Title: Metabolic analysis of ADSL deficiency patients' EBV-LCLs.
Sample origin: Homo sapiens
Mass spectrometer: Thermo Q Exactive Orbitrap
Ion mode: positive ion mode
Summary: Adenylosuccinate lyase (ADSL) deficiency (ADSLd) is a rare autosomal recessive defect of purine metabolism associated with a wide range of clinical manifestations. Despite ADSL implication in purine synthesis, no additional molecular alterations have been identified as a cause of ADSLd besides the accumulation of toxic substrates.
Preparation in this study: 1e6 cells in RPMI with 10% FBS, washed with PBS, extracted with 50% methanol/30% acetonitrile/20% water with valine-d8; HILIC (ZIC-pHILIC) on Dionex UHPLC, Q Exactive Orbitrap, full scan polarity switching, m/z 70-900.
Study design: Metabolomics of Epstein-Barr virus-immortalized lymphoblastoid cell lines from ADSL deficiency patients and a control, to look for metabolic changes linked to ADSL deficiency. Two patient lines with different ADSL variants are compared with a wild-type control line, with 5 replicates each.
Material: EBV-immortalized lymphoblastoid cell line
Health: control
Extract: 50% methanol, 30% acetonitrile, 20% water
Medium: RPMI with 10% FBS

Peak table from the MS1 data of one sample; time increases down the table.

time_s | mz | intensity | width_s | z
598 | 250.988 | 9.8e4 | 10 | -
598 | 244.079 | 9.7e4 | 6 | -
598 | 158.118 | 9.4e4 | 8 | -
598 | 229.118 | 9.3e4 | 18 | -
598 | 295.166 | 9.2e4 | 23 | -
598 | 432.068 | 9.2e4 | 10 | -
598 | 306.181 | 9.0e4 | 13 | -
598 | 162.985 | 9.0e4 | 10 | -
598 | 231.134 | 8.6e4 | 16 | -
598 | 275.258 | 8.4e4 | 13 | -
598 | 158.096 | 8.4e4 | 8 | -
598 | 288.253 | 8.1e4 | 9 | -
599 | 136.062 | 5.3e5 | 194 | -
599 | 123.055 | 3.0e5 | 20 | -
599 | 127.050 | 2.6e5 | 28 | -
599 | 234.918 | 2.4e5 | 14 | -
599 | 332.005 | 1.8e5 | 14 | -
599 | 89.071 | 1.5e5 | 14 | -
599 | 228.123 | 1.5e5 | 8 | -
599 | 193.134 | 1.3e5 | 16 | -
599 | 256.059 | 1.3e5 | 10 | -
599 | 205.118 | 1.2e5 | 14 | -
599 | 156.102 | 1.1e5 | 14 | -
599 | 105.954 | 1.1e5 | 11 | -
599 | 335.158 | 1.0e5 | 6 | -
599 | 240.171 | 1.0e5 | 14 | -
599 | 273.167 | 1.0e5 | 29 | -
599 | 308.091 | 1.0e5 | 20 | -
599 | 286.201 | 9.4e4 | 20 | -
599 | 118.082 | 9.1e4 | 11 | -
599 | 240.159 | 8.8e4 | 9 | -
599 | 226.107 | 8.6e4 | 18 | -
599 | 112.076 | 8.4e4 | 20 | -
600 | 212.064 | 2.4e5 | 14 | -
600 | 193.095 | 2.0e5 | 13 | -
600 | 350.326 | 1.5e5 | 16 | -
600 | 210.170 | 1.3e5 | 6 | -
600 | 156.066 | 1.2e5 | 8 | -
600 | 110.060 | 1.1e5 | 20 | -
600 | 236.081 | 1.1e5 | 8 | -
600 | 206.102 | 1.1e5 | 8 | -
600 | 182.081 | 9.7e4 | 16 | -
600 | 290.161 | 9.7e4 | 16 | -
600 | 196.097 | 8.4e4 | 19 | -
600 | 162.076 | 8.4e4 | 14 | -
602 | 146.093 | 1.1e6 | 5 | -
602 | 275.104 | 4.6e5 | 20 | -
602 | 190.127 | 2.2e5 | 23 | -
602 | 375.199 | 1.8e5 | 10 | -
602 | 141.066 | 1.4e5 | 15 | -
602 | 137.984 | 1.2e5 | 6 | -
602 | 228.269 | 1.1e5 | 18 | -
602 | 74.060 | 1.1e5 | 13 | -
602 | 439.382 | 1.1e5 | 10 | -
602 | 254.140 | 8.4e4 | 16 | -
603 | 217.130 | 2.9e5 | 11 | -
603 | 346.032 | 2.6e5 | 20 | -
603 | 145.134 | 1.9e5 | 29 | -
603 | 253.015 | 1.8e5 | 5 | -
603 | 231.033 | 1.8e5 | 5 | -
603 | 72.081 | 1.1e5 | 14 | -
603 | 227.139 | 1.1e5 | 8 | -
603 | 172.110 | 1.0e5 | 15 | -
603 | 251.176 | 9.5e4 | 18 | -
604 | 139.018 | 8.8e5 | 29 | -
604 | 213.022 | 3.4e5 | 6 | -
604 | 192.040 | 1.8e5 | 15 | -
604 | 656.252 | 1.7e5 | 10 | -
604 | 167.082 | 1.6e5 | 18 | -
604 | 252.049 | 1.6e5 | 8 | -
604 | 251.054 | 1.3e5 | 13 | -
604 | 320.243 | 1.3e5 | 15 | -
604 | 382.200 | 1.3e5 | 19 | -
605 | 339.621 | 5.0e5 | 6 | -
605 | 164.067 | 2.6e5 | 31 | -
605 | 367.164 | 2.3e5 | 20 | -
605 | 198.124 | 1.9e5 | 6 | -
605 | 192.044 | 1.5e5 | 8 | -
605 | 168.066 | 1.4e5 | 13 | -
605 | 461.139 | 8.3e4 | 8 | -
607 | 212.106 | 4.3e5 | 23 | -
607 | 695.193 | 2.5e5 | 8 | -
607 | 245.150 | 2.4e5 | 21 | -
608 | 402.128 | 1.0e6 | 14 | -
608 | 380.146 | 9.1e5 | 21 | 1
608 | 359.091 | 7.8e5 | 19 | -
608 | 98.984 | 3.4e5 | 19 | -
608 | 248.035 | 2.9e5 | 13 | -
608 | 196.080 | 2.5e5 | 25 | -
608 | 570.178 | 2.4e5 | 4 | -
608 | 150.084 | 2.3e5 | 16 | -
609 | 147.090 | 7.8e5 | 15 | -
609 | 130.063 | 7.2e5 | 20 | -
609 | 527.142 | 6.9e5 | 15 | 1
609 | 147.106 | 5.0e5 | 5 | -
609 | 505.160 | 3.7e5 | 15 | -
609 | 344.034 | 2.9e5 | 33 | -
609 | 146.931 | 2.6e5 | 16 | -
610 | 147.026 | 1.1e6 | 6 | -
610 | 293.146 | 9.5e5 | 11 | -
